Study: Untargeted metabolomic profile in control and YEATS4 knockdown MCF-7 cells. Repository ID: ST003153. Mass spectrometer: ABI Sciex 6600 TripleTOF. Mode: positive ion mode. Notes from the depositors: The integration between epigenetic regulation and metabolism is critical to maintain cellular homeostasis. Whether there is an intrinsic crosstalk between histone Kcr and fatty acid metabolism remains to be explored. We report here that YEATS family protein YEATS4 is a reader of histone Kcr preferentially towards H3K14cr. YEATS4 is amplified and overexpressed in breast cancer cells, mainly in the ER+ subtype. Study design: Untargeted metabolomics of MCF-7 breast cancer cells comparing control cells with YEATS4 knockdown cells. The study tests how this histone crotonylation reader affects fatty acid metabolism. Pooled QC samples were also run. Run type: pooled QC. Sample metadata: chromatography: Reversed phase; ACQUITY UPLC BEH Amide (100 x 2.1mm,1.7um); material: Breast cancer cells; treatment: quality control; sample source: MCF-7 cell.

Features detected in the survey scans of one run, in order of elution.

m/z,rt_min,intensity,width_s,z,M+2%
520.939,5.61,1.1e4,8,-,-
602.946,5.61,1.1e4,7,-,-
646.940,5.61,1.0e4,7,-,-
504.907,5.61,1.0e4,7,-,-
210.964,5.61,9.7e3,9,-,-
344.997,5.61,5.8e3,9,-,-
564.931,5.61,5.8e3,7,-,-
692.883,5.61,5.1e3,7,-,-
460.942,5.61,5.0e3,8,-,-
624.955,5.61,5.0e3,6,-,-
639.901,5.61,4.7e3,7,-,-
482.926,5.61,4.6e3,7,-,-
894.937,5.61,4.5e3,6,-,-
834.916,5.61,4.4e3,7,-,-
598.894,5.61,4.2e3,7,-,-
463.905,5.61,4.0e3,6,-,-
752.907,5.61,4.0e3,3,-,-
812.930,5.61,3.9e3,7,-,-
730.926,5.61,3.8e3,7,-,-
493.918,5.61,3.8e3,5,-,-
542.948,5.61,3.8e3,7,-,-
626.910,5.61,3.5e3,3,-,-
130.962,5.61,3.2e3,10,-,-
516.890,5.61,3.2e3,5,-,-
623.976,5.61,3.0e3,7,-,-
706.964,5.61,2.8e3,6,-,-
708.917,5.61,2.7e3,7,-,-
274.921,5.63,1.5e4,4,-,-
422.900,5.63,8.5e3,3,-,-
356.927,5.63,7.5e3,3,-,-
318.913,5.63,6.9e3,4,-,-
400.918,5.63,6.6e3,9,-,-
446.863,5.63,6.5e3,3,-,-
340.896,5.63,6.2e3,4,-,-
84.965,5.63,4.4e3,10,-,-
262.991,5.63,4.3e3,11,-,-
402.897,5.63,3.4e3,4,-,-
223.996,5.63,2.6e3,4,-,-
279.986,5.63,2.6e3,3,-,-
464.899,5.63,2.3e3,3,-,-
471.996,5.64,1.3e4,2,-,-
173.035,5.64,1.2e4,4,-,-
343.058,5.64,1.2e4,2,-,-
495.956,5.64,9.7e3,2,-,-
168.952,5.64,8.1e3,6,-,-
554.003,5.64,7.9e3,3,1,-
202.014,5.64,7.5e3,2,-,-
577.964,5.64,7.4e3,2,-,-
429.983,5.64,7.3e3,3,-,-
511.987,5.64,4.8e3,2,-,-
519.922,5.64,4.1e3,3,-,-
473.974,5.64,3.4e3,3,-,-
601.926,5.64,3.3e3,2,-,-
535.952,5.64,3.1e3,3,-,-
617.956,5.64,2.7e3,2,-,-
555.980,5.64,2.5e3,2,-,-
683.929,5.64,2.4e3,2,-,-
302.985,5.64,1.9e3,5,-,-
387.086,5.64,1.9e3,4,-,-
327.065,5.64,1.7e3,8,-,-
719.014,5.64,1.6e3,3,-,-
331.945,5.65,1.7e4,4,-,-
347.976,5.65,1.3e4,3,-,-
257.020,5.65,1.2e4,2,-,-
322.994,5.65,1.0e4,2,-,-
261.053,5.65,9.4e3,2,-,-
405.000,5.65,8.6e3,2,-,-
225.975,5.65,8.2e3,4,-,-
362.988,5.65,7.0e3,2,-,-
413.951,5.65,7.0e3,4,-,-
428.962,5.65,6.0e3,3,-,-
160.001,5.65,5.4e3,3,-,-
283.035,5.65,5.4e3,2,-,-
415.930,5.65,5.1e3,3,-,-
371.938,5.65,4.9e3,3,-,-
453.945,5.65,4.9e3,3,-,-
487.008,5.65,4.6e3,3,-,-
437.912,5.65,4.5e3,4,-,-
510.968,5.65,4.5e3,10,-,-
141.989,5.65,4.4e3,7,-,-
305.081,5.65,4.2e3,9,-,-
367.023,5.65,4.1e3,4,-,-
444.996,5.65,3.7e3,2,-,-
291.986,5.65,3.6e3,7,-,-
449.028,5.65,3.2e3,4,-,-
477.934,5.65,3.1e3,3,-,-
526.998,5.65,2.5e3,2,-,-
534.932,5.65,2.5e3,4,-,-
512.947,5.65,2.3e3,2,-,-
151.053,5.65,2.1e3,3,-,-
389.004,5.65,1.9e3,4,-,-
488.986,5.65,1.9e3,2,-,-
525.978,5.65,1.8e3,2,-,-
570.992,5.65,1.8e3,2,-,-
658.935,5.65,1.6e3,3,-,-
360.009,5.65,1.5e3,3,-,-
639.769,5.66,1.5e4,3,2,-
628.777,5.66,1.3e4,4,2,-
650.759,5.66,5.9e3,3,2,-
678.323,5.66,5.4e3,5,1,-
76.041,5.66,5.3e3,5,-,-
197.095,5.66,5.1e3,4,-,-
81.047,5.66,4.4e3,9,-,-
692.751,5.66,3.3e3,2,-,-
103.042,5.66,2.4e3,8,-,-
117.069,5.66,2.3e3,4,-,-
681.764,5.66,1.8e3,2,-,-
617.787,5.66,1.8e3,3,-,-
656.339,5.68,8.0e3,5,1,9
175.124,5.68,4.0e3,5,-,-
436.247,5.68,3.7e3,5,1,-
406.149,5.68,2.7e3,3,-,-
572.223,5.68,2.2e3,3,-,-
244.103,5.69,4.3e3,3,-,-
339.140,5.69,3.5e3,5,-,-
156.082,5.70,1.6e4,7,1,-
138.070,5.70,6.0e3,4,-,-
488.198,5.70,3.8e3,3,2,-
931.427,5.70,3.7e3,4,1,14
96.058,5.70,2.1e3,3,-,-
327.062,5.70,1.6e3,7,-,-
367.157,5.71,5.1e3,5,1,-
132.081,5.73,1.5e4,8,1,-
188.042,5.73,9.2e3,6,-,-
197.110,5.73,7.6e3,3,-,-
90.057,5.73,5.7e3,5,-,-
180.083,5.73,2.9e3,5,-,-
210.024,5.73,2.4e3,5,-,-
299.128,5.73,2.3e3,6,1,-
385.270,5.73,1.9e3,9,1,-
345.237,5.73,1.8e3,5,-,-
83.063,5.74,1.1e4,9,-,-
110.074,5.74,7.4e3,9,-,-
166.058,5.74,6.9e3,5,1,-
371.207,5.74,5.4e3,4,1,-
149.029,5.74,5.2e3,8,-,-
288.177,5.74,5.0e3,4,-,-
136.066,5.74,4.9e3,7,-,-
283.111,5.74,3.0e3,3,-,-
601.357,5.74,1.7e3,7,-,-
402.110,5.74,1.7e3,3,-,-
854.049,5.75,2.0e3,3,3,-
735.409,5.75,1.9e3,5,-,-
861.376,5.75,1.8e3,3,3,-
218.145,5.75,1.6e3,6,-,-
949.387,5.77,1.5e4,3,1,14
365.119,5.77,1.0e4,3,-,-
733.326,5.77,1.0e4,3,2,-
744.317,5.77,8.2e3,3,2,-
497.178,5.77,8.0e3,3,-,-
344.105,5.77,7.1e3,3,-,-
971.368,5.77,6.8e3,3,1,18
486.187,5.77,6.5e3,3,-,-
263.084,5.77,6.3e3,4,1,-
175.113,5.77,4.4e3,3,-,-
297.128,5.77,3.7e3,3,-,-
275.146,5.77,3.3e3,4,-,-
405.212,5.77,3.3e3,3,-,-
116.074,5.77,3.2e3,6,-,-
440.191,5.77,3.2e3,3,1,-
289.060,5.77,2.9e3,6,1,-
70.067,5.77,2.8e3,7,-,-
256.104,5.77,2.8e3,6,-,-
630.384,5.77,2.6e3,4,2,-
174.093,5.77,2.4e3,6,-,-
150.043,5.77,2.3e3,4,-,-
157.067,5.77,1.9e3,3,-,-
349.130,5.77,1.7e3,6,-,-
418.208,5.77,1.6e3,4,-,-
219.141,5.78,1.4e4,3,-,-
800.310,5.78,4.3e3,4,-,-
109.079,5.78,3.2e3,8,-,-
381.092,5.78,3.1e3,5,-,-
284.146,5.78,2.7e3,3,-,-
398.219,5.78,1.7e3,3,-,-
278.086,5.78,1.5e3,6,-,-
248.103,5.80,4.5e3,3,-,-
611.193,5.81,8.6e3,4,1,-
696.224,5.81,8.4e3,4,1,7
457.208,5.81,3.1e3,4,1,-
435.224,5.81,3.0e3,4,-,-
787.236,5.81,1.9e3,4,2,-
331.105,5.82,1.5e4,4,-,-
1031.338,5.82,1.5e4,4,1,18
102.058,5.82,1.3e4,20,1,-
337.122,5.82,1.0e4,4,-,-
477.179,5.82,8.3e3,4,-,-
353.088,5.82,7.0e3,5,-,-
779.251,5.82,5.7e3,4,2,-
499.162,5.82,5.7e3,4,1,-
129.662,5.82,4.8e3,4,-,-
1199.395,5.82,4.1e3,4,-,-
776.239,5.82,3.9e3,4,2,-
860.269,5.82,3.5e3,4,1,-
695.722,5.82,3.5e3,4,-,-
440.126,5.82,3.5e3,4,-,-
1047.312,5.82,3.3e3,5,1,-
947.310,5.82,2.9e3,4,2,-
863.782,5.82,2.5e3,4,-,-
112.042,5.82,2.2e3,4,-,-
1028.328,5.82,2.1e3,3,-,-
944.802,5.82,1.9e3,3,2,-
167.027,5.82,1.7e3,9,-,-
871.267,5.82,1.7e3,4,2,-
1041.298,5.82,1.7e3,3,1,33
1009.344,5.82,1.5e3,3,1,-
689.206,5.83,1.1e4,4,1,10
521.147,5.83,8.4e3,5,1,7
185.038,5.83,8.2e3,10,1,9
1025.322,5.83,6.8e3,4,1,16
857.262,5.83,6.6e3,4,1,16
608.183,5.83,6.4e3,4,2,-
524.154,5.83,5.1e3,5,2,-
406.148,5.83,5.1e3,7,1,-
879.254,5.83,5.1e3,5,1,16
252.104,5.83,4.9e3,6,-,-
692.216,5.83,4.9e3,5,2,-
673.225,5.83,4.0e3,5,1,-
703.207,5.83,2.6e3,4,2,-
1193.377,5.83,2.4e3,3,1,-
505.169,5.83,2.3e3,6,1,-
146.636,5.83,1.9e3,10,-,-
402.165,5.83,1.8e3,3,-,-
873.235,5.83,1.6e3,5,1,-
712.198,5.83,1.6e3,10,1,-
544.138,5.83,1.6e3,6,-,-
375.079,5.84,5.6e3,10,1,-
203.121,5.84,4.5e3,5,-,-
705.177,5.84,2.2e3,3,1,48
616.174,5.84,1.9e3,3,2,-
700.198,5.84,1.8e3,5,2,-
175.125,5.84,1.8e3,3,-,-
532.143,5.84,1.7e3,5,1,-
207.021,5.85,5.7e3,10,-,-
86.062,5.85,3.7e3,4,-,-
970.982,5.85,2.3e3,4,2,-
743.379,5.85,1.7e3,4,2,-
92.100,5.87,1.3e4,4,-,-
280.104,5.87,5.4e3,3,-,-
215.146,5.87,3.8e3,4,-,-
177.030,5.87,3.6e3,4,-,-
331.221,5.87,3.0e3,4,-,-
1017.324,5.87,2.2e3,5,1,-
73.060,5.87,2.2e3,4,-,-
688.216,5.87,2.1e3,6,-,-
150.018,5.87,1.9e3,5,-,-
507.129,5.87,1.8e3,5,-,-
772.241,5.87,1.5e3,4,-,-
373.228,5.88,9.5e3,4,2,-
258.118,5.88,9.3e3,5,-,-
133.064,5.88,6.9e3,5,-,-
513.147,5.88,5.8e3,5,1,-
88.041,5.88,5.1e3,5,-,-
563.269,5.88,5.0e3,4,2,-
262.139,5.88,4.9e3,6,1,-
681.206,5.88,4.9e3,5,1,-
345.089,5.88,3.3e3,5,-,-
155.047,5.88,3.2e3,4,-,-
783.410,5.88,3.0e3,4,-,-
60.045,5.88,2.4e3,3,-,-
560.260,5.88,2.4e3,4,2,-
395.212,5.88,2.3e3,3,-,-
290.076,5.88,1.9e3,7,-,-
354.091,5.88,1.7e3,10,-,-
675.187,5.88,1.7e3,5,1,-
476.233,5.88,1.5e3,5,-,-
789.418,5.89,1.0e4,4,1,12
479.240,5.89,8.5e3,4,2,-
849.263,5.89,3.9e3,5,1,-
274.101,5.89,3.8e3,4,-,-
574.259,5.89,3.4e3,4,-,-
658.287,5.89,2.1e3,4,2,-
571.254,5.89,2.1e3,4,1,-
529.122,5.89,2.0e3,5,-,-
318.076,5.89,2.0e3,5,-,-
957.478,5.89,1.8e3,4,1,-
679.884,5.89,1.8e3,3,-,-
697.179,5.89,1.7e3,5,1,-
332.107,5.90,4.4e3,10,1,-
357.189,5.90,3.6e3,3,-,-
247.138,5.90,3.4e3,4,-,-
292.113,5.90,3.3e3,8,1,-
341.195,5.90,3.1e3,5,-,-
906.516,5.90,2.8e3,4,1,-
504.250,5.90,2.6e3,3,-,-
213.105,5.90,2.4e3,3,-,-
410.182,5.90,2.3e3,4,-,-
536.186,5.90,1.7e3,18,-,-
227.108,5.91,4.2e3,4,-,-
145.682,5.91,3.7e3,4,-,-
350.116,5.91,3.0e3,5,-,-
132.080,5.92,5.0e3,10,-,-
288.241,5.92,4.2e3,5,-,-
187.113,5.92,2.4e3,4,-,-
287.145,5.92,2.4e3,3,-,-
168.082,5.92,1.7e3,6,-,-
459.299,5.92,1.6e3,3,-,-
171.101,5.93,6.5e3,9,1,-
310.124,5.93,5.1e3,8,1,-
255.107,5.93,4.5e3,13,-,-
446.288,5.93,4.3e3,4,-,-
192.081,5.93,4.3e3,7,-,-
175.125,5.93,2.3e3,7,-,-
160.102,5.93,1.7e3,9,-,-
361.152,5.93,1.5e3,5,-,-
547.320,5.94,1.2e4,8,-,-
389.229,5.94,6.2e3,4,1,-
246.190,5.94,3.0e3,4,-,-
220.090,5.94,2.8e3,3,-,-
327.180,5.94,2.3e3,3,-,-
388.270,5.94,2.2e3,3,-,-
126.106,5.94,1.8e3,7,-,-
212.107,5.96,4.0e3,3,-,-
190.124,5.96,3.8e3,3,-,-
257.100,5.97,8.4e3,3,-,-
136.066,5.97,4.3e3,7,-,-
173.097,5.97,2.8e3,6,-,-
176.133,5.97,2.0e3,4,-,-
381.095,5.97,1.6e3,8,-,-
548.323,5.98,4.0e3,8,1,-
277.106,5.98,1.7e3,5,-,-
439.159,5.98,1.6e3,4,-,-
93.047,5.99,8.5e3,5,-,-
123.059,5.99,7.5e3,13,-,-
95.063,5.99,7.0e3,5,-,-
536.163,5.99,4.1e3,4,-,-
82.054,5.99,3.9e3,6,-,-
200.047,5.99,2.7e3,5,-,-
371.331,5.99,1.7e3,8,-,-
367.080,6.00,4.7e3,16,-,-
81.047,6.00,4.6e3,5,-,-
229.127,6.00,2.9e3,8,-,-
289.060,6.00,2.8e3,12,-,-
704.225,6.00,2.4e3,6,-,-
552.137,6.00,2.2e3,4,-,-
422.121,6.00,2.1e3,4,-,-
194.039,6.00,1.9e3,4,-,-
213.131,6.00,1.9e3,5,-,-
112.090,6.00,1.7e3,4,-,-
467.155,6.01,1.5e4,4,-,-
483.129,6.01,7.7e3,4,1,-
230.087,6.01,3.4e3,3,-,-
138.107,6.01,2.7e3,5,-,-
983.971,6.01,2.3e3,2,-,-
819.971,6.01,2.3e3,3,2,-
252.154,6.01,2.2e3,3,-,-
233.120,6.01,1.8e3,3,-,-
245.122,6.01,1.8e3,3,-,-
983.758,6.01,1.7e3,4,1,-
108.058,6.01,1.5e3,5,-,-
816.476,6.03,7.8e3,5,-,-
98.978,6.03,7.6e3,19,-,-
380.163,6.03,7.3e3,5,1,-
464.135,6.03,7.1e3,4,-,-
816.808,6.03,5.3e3,4,-,-
816.309,6.03,4.8e3,3,3,-
100.077,6.03,4.2e3,3,-,-
979.568,6.03,3.2e3,4,-,-
979.373,6.03,3.2e3,4,-,-
820.141,6.03,2.8e3,4,-,-
979.967,6.03,2.6e3,5,-,-
817.141,6.03,2.3e3,4,-,-
756.345,6.03,1.9e3,4,-,-
642.927,6.03,1.9e3,3,-,-
274.103,6.03,1.8e3,4,-,-
700.263,6.03,1.8e3,4,-,-
984.364,6.03,1.7e3,5,-,-
721.246,6.04,6.0e3,3,1,-
873.331,6.04,4.3e3,2,-,-
962.392,6.05,1.4e4,3,1,-
149.028,6.05,1.1e4,13,-,-
417.250,6.05,7.9e3,4,-,-
189.093,6.05,7.2e3,8,-,-
714.271,6.05,4.5e3,3,1,-
971.388,6.05,4.0e3,3,-,-
749.807,6.05,3.8e3,4,-,-
618.234,6.05,3.7e3,4,2,-
140.007,6.05,2.9e3,21,-,-
544.206,6.05,2.1e3,7,-,-
98.074,6.05,2.0e3,4,-,-
610.209,6.05,2.0e3,4,-,-
611.204,6.05,1.6e3,4,-,-
702.266,6.05,1.6e3,4,-,-
868.323,6.05,1.6e3,3,-,-
757.790,6.05,1.6e3,3,-,-
378.077,6.05,1.6e3,4,-,-
1124.433,6.05,1.6e3,4,-,-
537.719,6.06,1.5e4,4,-,-
662.765,6.06,1.3e4,4,2,-
356.092,6.06,1.0e4,4,1,-
1067.420,6.06,9.4e3,3,-,-
125.004,6.06,9.0e3,3,-,-
522.227,6.06,5.6e3,5,-,-
813.302,6.06,2.7e3,4,-,-
1181.011,6.06,2.5e3,3,-,-
262.615,6.06,2.1e3,6,-,-
277.094,6.07,1.5e4,3,-,-
405.649,6.07,1.1e4,2,-,-
534.211,6.07,1.0e4,4,-,-
794.835,6.07,9.3e3,3,-,-
